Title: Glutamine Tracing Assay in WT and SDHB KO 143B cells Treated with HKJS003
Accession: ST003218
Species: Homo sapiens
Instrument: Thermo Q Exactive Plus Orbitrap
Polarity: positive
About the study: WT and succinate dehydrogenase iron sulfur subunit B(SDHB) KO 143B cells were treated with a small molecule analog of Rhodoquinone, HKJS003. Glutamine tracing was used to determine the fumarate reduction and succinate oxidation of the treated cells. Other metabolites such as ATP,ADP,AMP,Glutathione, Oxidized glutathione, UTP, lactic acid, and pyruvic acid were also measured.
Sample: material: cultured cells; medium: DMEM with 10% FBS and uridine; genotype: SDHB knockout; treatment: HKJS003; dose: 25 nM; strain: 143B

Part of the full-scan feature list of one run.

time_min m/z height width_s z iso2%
6.25 144.928 2.7e5 23 - -
6.25 212.033 6.4e4 28 - -
6.25 168.946 6.1e4 20 - -
6.25 186.944 4.5e4 17 - -
6.25 160.902 4.5e4 29 - -
6.25 301.143 4.2e4 22 - -
6.25 168.077 3.7e4 28 - -
6.25 142.098 2.8e4 17 - -
6.25 274.911 2.6e4 7 - -
6.28 182.048 1.6e5 17 - -
6.28 238.012 6.8e4 23 - -
6.28 213.160 5.7e4 52 - -
6.28 226.012 4.6e4 16 - -
6.28 152.107 3.7e4 32 - -
6.28 190.050 3.6e4 44 - -
6.28 178.036 3.2e4 25 - -
6.28 146.926 2.9e4 15 - -
6.28 166.123 2.7e4 13 - -
6.28 167.118 2.3e4 12 - -
6.30 152.057 1.2e5 7 - -
6.30 283.130 5.2e4 15 - -
6.30 512.416 2.6e4 12 - -
6.30 113.060 2.5e4 9 - -
6.33 204.135 3.2e5 13 1 -
6.33 194.049 2.4e5 25 - -
6.33 74.099 9.7e4 12 - -
6.33 192.125 7.7e4 20 - -
6.33 146.027 6.1e4 17 - -
6.33 74.024 5.3e4 15 - -
6.33 166.975 4.1e4 23 - -
6.33 420.332 3.5e4 32 - -
6.33 162.113 2.9e4 17 - -
6.35 187.108 3.1e5 22 1 -
6.35 193.122 8.8e4 26 - -
6.35 188.105 7.4e4 22 - -
6.35 267.159 5.9e4 26 - -
6.35 220.041 4.0e4 7 - -
6.35 439.383 2.5e4 12 - -
6.35 200.201 2.2e4 19 - -
6.37 560.471 6.5e4 147 - -
6.37 85.077 4.5e4 56 - -
6.37 216.050 4.2e4 17 - -
6.37 130.155 3.5e4 12 - -
6.37 324.217 3.0e4 9 - -
6.37 137.065 2.9e4 20 - -
6.37 234.185 2.7e4 20 - -
6.37 201.160 2.6e4 12 - -
6.40 148.097 3.7e5 19 1 -
6.40 174.039 1.0e5 15 - -
6.40 288.228 9.2e4 17 - -
6.40 105.045 8.7e4 12 - -
6.40 221.075 8.0e4 26 - -
6.40 260.053 7.0e4 20 - -
6.40 245.083 5.5e4 19 - -
6.40 267.059 4.2e4 10 - -
6.40 116.127 3.7e4 38 - -
6.40 217.068 3.3e4 12 - -
6.40 232.170 3.0e4 17 - -
6.42 169.134 5.0e4 33 - -
6.42 385.178 4.9e4 23 - -
6.42 341.182 4.4e4 17 - -
6.42 218.017 4.3e4 20 - -
6.42 222.135 4.0e4 20 - -
6.42 380.337 3.6e4 20 - -
6.42 148.994 3.5e4 16 - -
6.42 287.020 3.5e4 16 - -
6.42 760.221 3.3e4 15 - -
6.45 127.051 1.8e5 13 - -
6.45 217.118 1.3e5 20 - -
6.45 194.103 6.1e4 17 - -
6.45 168.102 3.5e4 25 - -
6.47 84.081 2.8e5 37 - -
6.47 258.072 1.9e5 13 - -
6.47 118.081 1.3e5 23 - -
6.47 118.095 1.3e5 14 - -
6.47 140.082 7.4e4 68 - -
6.47 341.104 6.7e4 12 - -
6.47 373.138 6.3e4 17 - -
6.47 198.975 5.7e4 13 - -
6.47 245.076 5.4e4 19 - -
6.47 315.172 5.4e4 19 - -
6.47 175.023 4.9e4 12 - -
6.47 761.588 4.4e4 13 - -
6.47 132.166 3.5e4 38 - -
6.47 412.190 3.1e4 7 - -
6.47 176.092 2.9e4 20 - -
6.47 89.073 2.6e4 9 - -
6.50 298.161 1.4e5 13 - -
6.50 291.085 1.0e5 10 - -
6.50 155.129 8.8e4 159 - -
6.50 257.075 8.7e4 12 - -
6.50 256.059 7.0e4 19 - -
6.50 274.045 6.4e4 14 - -
6.50 257.057 6.2e4 17 - -
6.50 746.606 6.1e4 10 - -
6.50 289.207 6.0e4 16 - -
6.50 418.178 5.9e4 9 - -
6.50 101.116 5.9e4 69 - -
6.50 82.066 4.8e4 30 - -
6.50 154.098 4.2e4 22 - -
6.50 238.086 4.1e4 12 - -
6.50 452.128 2.8e4 6 - -
6.52 159.113 4.5e5 14 1 -
6.52 80.050 2.6e5 17 - -
6.52 301.111 2.0e5 13 - -
6.52 202.043 1.8e5 20 - -
6.52 257.125 1.3e5 17 - -
6.52 204.087 1.3e5 22 - -
6.52 320.144 1.2e5 14 - -
6.52 313.067 9.2e4 13 - -
6.52 198.124 9.2e4 14 - -
6.52 196.064 8.7e4 14 - -
6.52 145.097 6.4e4 16 - -
6.52 186.076 5.6e4 38 - -
6.52 356.218 5.5e4 13 - -
6.52 143.118 5.2e4 26 - -
6.52 212.085 4.9e4 36 - -
6.52 261.145 4.2e4 12 - -
6.52 315.062 4.1e4 12 - -
6.52 154.134 3.2e4 26 - -
6.54 124.087 2.6e5 94 - -
6.54 140.068 1.3e5 14 - -
6.54 158.118 1.2e5 27 - -
6.54 222.117 1.2e5 17 - -
6.54 270.145 7.7e4 16 - -
6.54 374.214 7.6e4 12 - -
6.54 166.073 7.0e4 22 - -
6.54 203.077 6.4e4 14 - -
6.54 164.930 6.2e4 12 - -
6.54 178.024 6.1e4 17 - -
6.54 174.149 5.6e4 46 - -
6.54 303.133 4.7e4 9 - -
6.54 786.601 4.3e4 12 - -
6.54 314.139 3.9e4 12 - -
6.54 420.332 3.5e4 10 - -
6.54 215.077 3.4e4 19 - -
6.54 166.123 3.3e4 10 - -
6.54 170.129 3.2e4 36 - -
6.54 220.118 2.9e4 12 - -
6.57 288.203 3.7e5 16 - -
6.57 118.083 3.6e5 14 - -
6.57 118.083 2.5e5 7 - -
6.57 163.047 9.9e4 14 - -
6.57 227.114 7.1e4 29 - -
6.57 268.015 5.8e4 16 - -
6.57 247.028 4.4e4 13 - -
6.57 188.055 2.6e4 7 - -
6.57 198.113 2.6e4 19 - -
6.59 222.108 1.2e5 19 - -
6.59 150.055 3.8e4 13 - -
6.59 223.132 3.4e4 17 - -
6.59 293.080 3.2e4 12 - -
6.59 263.082 3.2e4 9 - -
6.59 209.069 2.9e4 13 - -
6.62 121.081 1.9e5 6 - -
6.62 215.158 4.3e4 46 - -
6.62 165.068 3.2e4 29 - -
6.62 168.077 2.8e4 12 - -
6.64 119.075 2.9e5 4 - -
6.64 152.057 2.8e5 16 - -
6.64 322.055 2.4e5 16 - -
6.64 184.074 4.6e4 17 - -
6.64 168.123 3.8e4 48 - -
6.66 284.099 2.5e5 14 - -
6.66 83.086 6.1e4 29 - -
6.66 94.066 5.6e4 23 - -
6.66 398.174 4.2e4 28 - -
6.69 248.027 7.7e4 7 - -
6.69 201.160 3.5e4 13 - -
6.71 174.128 1.3e5 137 - -
6.71 170.096 7.5e4 42 - -
6.71 180.067 4.4e4 10 - -
6.71 195.138 4.0e4 48 - -
6.74 160.035 3.6e5 17 - -
6.74 156.102 3.0e5 13 - -
6.74 122.079 1.9e5 11 - -
6.74 124.089 1.3e5 16 - -
6.74 260.197 1.2e5 35 - -
6.74 105.045 9.1e4 33 - -
6.74 286.238 6.6e4 52 - -
6.74 300.202 5.6e4 17 - -
6.76 371.163 9.0e4 23 - -
6.76 106.053 8.5e4 74 - -
6.76 193.095 6.7e4 30 - -
6.76 124.076 6.2e4 103 - -
6.76 297.243 5.1e4 52 - -
6.76 136.112 4.6e4 16 - -
6.78 138.053 3.1e5 14 - -
6.78 163.111 2.9e5 14 - -
6.78 73.076 1.9e5 11 - -
6.78 143.070 1.6e5 16 - -
6.78 144.067 1.5e5 14 - -
6.78 327.159 1.4e5 16 - -
6.78 363.090 1.2e5 14 - -
6.78 183.149 1.0e5 97 - -
6.78 319.055 7.1e4 23 - -
6.78 101.071 6.0e4 140 - -
6.78 94.046 5.7e4 30 - -
6.78 72.045 4.8e4 23 - -
6.81 225.132 1.8e5 222 - -
6.81 182.073 1.8e5 14 - -
6.81 166.049 1.4e5 17 - -
6.81 109.077 1.3e5 25 - -
6.81 160.076 9.3e4 19 - -
6.81 158.174 8.8e4 26 - -
6.81 160.108 8.6e4 11 - -
6.81 213.094 6.2e4 27 - -
6.81 405.200 5.1e4 19 - -
6.83 121.092 3.4e5 13 1 67
6.83 122.089 3.0e5 10 - -
6.83 116.065 2.5e5 17 - -
6.83 223.108 1.9e5 17 - -
6.83 116.030 1.2e5 11 - -
6.83 368.107 8.4e4 9 - -
6.83 142.948 8.3e4 78 - -
6.83 98.061 8.2e4 20 - -
6.83 332.176 7.5e4 16 - -
6.83 125.083 6.7e4 94 - -
6.83 758.222 5.2e4 119 - -
6.86 211.106 3.8e5 13 - -
6.86 137.060 1.5e5 9 - -
6.86 116.058 1.1e5 16 - -
6.86 116.084 1.1e5 14 - -
6.86 357.147 1.1e5 14 - -
6.86 126.103 1.1e5 20 - -
6.86 220.037 9.6e4 13 - -
6.86 96.069 8.2e4 10 - -
6.86 227.079 7.4e4 16 - -
6.86 107.049 7.0e4 14 - -
6.86 109.065 5.4e4 10 - -
6.86 311.023 4.4e4 22 - -
6.86 104.037 4.1e4 17 - -
6.88 204.063 4.3e5 14 - -
6.88 183.079 2.1e5 19 - -
6.88 160.097 1.3e5 16 - -
6.88 132.081 1.3e5 14 - -
6.88 118.123 1.2e5 136 - -
6.88 192.075 1.2e5 16 - -
6.88 416.374 9.7e4 93 - -
6.88 191.130 9.2e4 11 - -
6.88 171.090 8.4e4 11 - -
6.88 445.165 7.3e4 23 - -
6.88 116.053 7.1e4 40 - -
6.88 94.066 6.7e4 68 - -
6.88 260.059 6.6e4 9 - -
6.88 198.007 6.5e4 29 - -
6.88 168.978 6.5e4 36 - -
6.88 87.056 6.1e4 56 - -
6.88 105.070 5.6e4 27 - -
6.88 322.187 5.4e4 10 - -
6.88 314.269 5.4e4 13 - -
6.88 103.087 4.3e4 58 - -
6.88 320.055 3.6e4 13 - -
6.90 95.061 3.9e5 40 1 -
6.90 121.065 2.3e5 14 - -
6.90 164.071 1.4e5 16 - -
6.90 437.133 1.3e5 17 - -
6.90 206.081 1.1e5 13 - -
6.90 632.157 7.2e4 13 - -
6.90 103.055 7.1e4 17 - -
6.90 126.092 7.0e4 17 - -
6.90 186.124 6.9e4 58 - -
6.90 267.072 6.6e4 13 - -
6.90 371.240 5.9e4 14 - -
6.90 252.096 5.4e4 16 - -
6.90 225.125 5.3e4 19 - -
6.90 208.133 5.0e4 167 - -
6.90 149.096 3.7e4 13 - -
6.93 242.019 2.2e5 22 - -
6.93 163.054 2.1e5 40 - -
6.93 307.065 7.8e4 16 - -
6.93 118.090 6.6e4 22 - -
6.93 570.458 5.3e4 38 - -
6.93 83.086 4.8e4 42 - -
6.93 186.113 4.0e4 19 - -
6.93 105.074 3.7e4 10 - -
6.93 166.064 3.6e4 6 - -
6.95 429.101 1.8e5 17 - -
6.95 143.082 1.1e5 40 - -
6.95 286.104 8.3e4 24 - -
6.95 133.061 5.4e4 10 - -
6.95 306.160 4.9e4 7 - -
6.95 289.274 4.9e4 35 - -
6.95 224.059 4.7e4 12 - -
6.95 441.057 4.1e4 7 - -
6.95 185.184 3.8e4 14 - -
6.98 133.099 2.4e5 55 - -
6.98 147.169 9.5e4 78 - -
6.98 684.203 6.7e4 35 - -
6.98 285.070 4.6e4 10 - -
6.98 220.926 4.2e4 22 - -
6.98 451.084 4.1e4 7 - -
6.98 223.169 4.0e4 17 - -
6.98 170.129 3.7e4 13 - -
6.98 398.174 3.6e4 13 - -
6.98 289.207 3.6e4 13 - -
6.98 209.154 3.2e4 45 - -
7.00 122.082 3.8e5 13 - -
7.00 164.067 2.8e5 97 1 -
7.00 146.081 2.4e5 27 - -
7.00 89.108 1.2e5 29 - -
7.00 264.001 7.7e4 10 - -
7.00 118.082 6.7e4 9 - -
7.00 230.114 5.7e4 16 - -
7.00 172.035 5.5e4 12 - -
7.00 343.234 5.5e4 16 - -
7.00 130.154 4.7e4 19 - -
7.00 198.017 4.4e4 20 - -
7.00 368.425 4.0e4 45 - -
7.00 151.087 3.8e4 51 - -
7.02 248.027 2.5e5 10 - -
7.02 110.060 1.3e5 32 - -
7.02 158.165 6.7e4 29 - -
7.02 154.990 5.9e4 16 - -
7.02 332.009 3.9e4 7 - -
7.02 154.098 3.6e4 36 - -
7.02 284.036 3.5e4 6 - -
7.02 153.041 3.2e4 7 - -
7.05 133.080 3.2e4 35 - -
7.05 82.014 2.8e4 16 - -
7.07 225.173 3.3e5 121 - -
7.07 229.155 2.8e5 14 - -
7.07 82.066 7.0e4 22 - -
7.07 371.113 6.8e4 13 - -
7.07 164.930 5.6e4 16 - -
7.07 78.956 5.6e4 13 - -
7.07 130.164 5.3e4 22 - -
7.07 198.113 3.5e4 13 - -
7.07 167.093 2.9e4 22 - -
7.10 157.989 2.1e5 85 - -
7.10 203.223 1.3e5 77 - -
7.10 212.033 5.8e4 12 - -
7.10 155.118 4.7e4 54 - -
7.10 161.092 4.6e4 16 - -
7.10 168.946 4.4e4 13 - -
7.10 388.254 3.6e4 17 - -
7.10 126.078 2.7e4 12 - -
7.10 361.198 2.6e4 10 - -
7.10 213.149 2.6e4 10 - -
7.12 144.928 2.7e5 13 - -
7.12 234.918 5.6e4 10 - -
7.12 166.065 5.6e4 20 - -
7.12 186.944 5.0e4 9 - -
7.12 137.108 3.7e4 42 - -
7.12 178.159 2.8e4 29 - -
7.14 146.093 1.1e5 10 - -
7.14 124.041 8.0e4 58 - -
7.14 85.077 7.0e4 28 - -
7.14 165.051 5.5e4 10 - -
7.14 116.127 5.2e4 58 - -
7.14 280.163 4.3e4 35 - -
7.14 550.629 4.1e4 25 - -
7.14 400.244 3.1e4 13 - -
7.14 468.390 3.0e4 13 - -
7.17 129.139 2.1e5 97 - -
7.17 112.113 1.4e5 90 - -
7.17 344.134 4.7e4 9 - -
7.17 131.156 3.2e4 20 - -
7.17 196.133 3.2e4 17 - -
7.17 760.220 2.9e4 9 - -
7.17 475.321 2.8e4 16 - -
7.19 203.053 4.4e5 16 - -
7.19 95.061 3.5e5 14 - -
7.19 181.009 1.1e5 12 - -
7.19 163.133 5.9e4 108 - -
7.19 244.129 5.7e4 14 - -
7.19 152.071 5.7e4 64 - -
7.19 87.045 5.0e4 35 - -
7.19 180.102 4.8e4 46 - -
7.19 810.134 4.1e4 9 - -
7.19 658.510 4.1e4 23 - -
7.19 277.117 3.6e4 19 - -
7.19 159.100 3.4e4 45 - -
7.19 167.016 3.4e4 25 - -
7.19 393.298 2.9e4 7 - -
7.19 133.064 2.5e4 20 - -
7.22 178.109 1.9e5 13 - -
7.22 179.106 1.5e5 13 - -
7.22 163.110 9.7e4 13 - -
7.22 256.119 7.5e4 13 - -
7.22 118.083 5.9e4 23 - -
7.22 141.051 5.3e4 23 - -
7.22 151.035 4.6e4 29 - -
7.22 536.374 4.5e4 32 - -
7.22 436.342 4.4e4 19 - -
7.22 177.051 4.1e4 10 - -
7.22 211.144 2.6e4 12 - -
7.22 177.001 2.4e4 7 - -
7.24 162.106 1.7e5 14 - -
7.24 162.118 1.2e5 12 - -
7.24 242.103 9.4e4 10 - -
7.24 114.128 8.0e4 123 - -
7.24 162.122 7.9e4 9 - -
7.24 174.089 7.8e4 10 - -
7.24 256.157 7.0e4 12 - -
7.24 243.109 6.7e4 14 - -
7.24 168.123 5.2e4 30 - -
7.24 148.043 3.6e4 12 - -
7.24 103.039 3.5e4 12 - -
7.27 82.945 1.0e5 35 - -
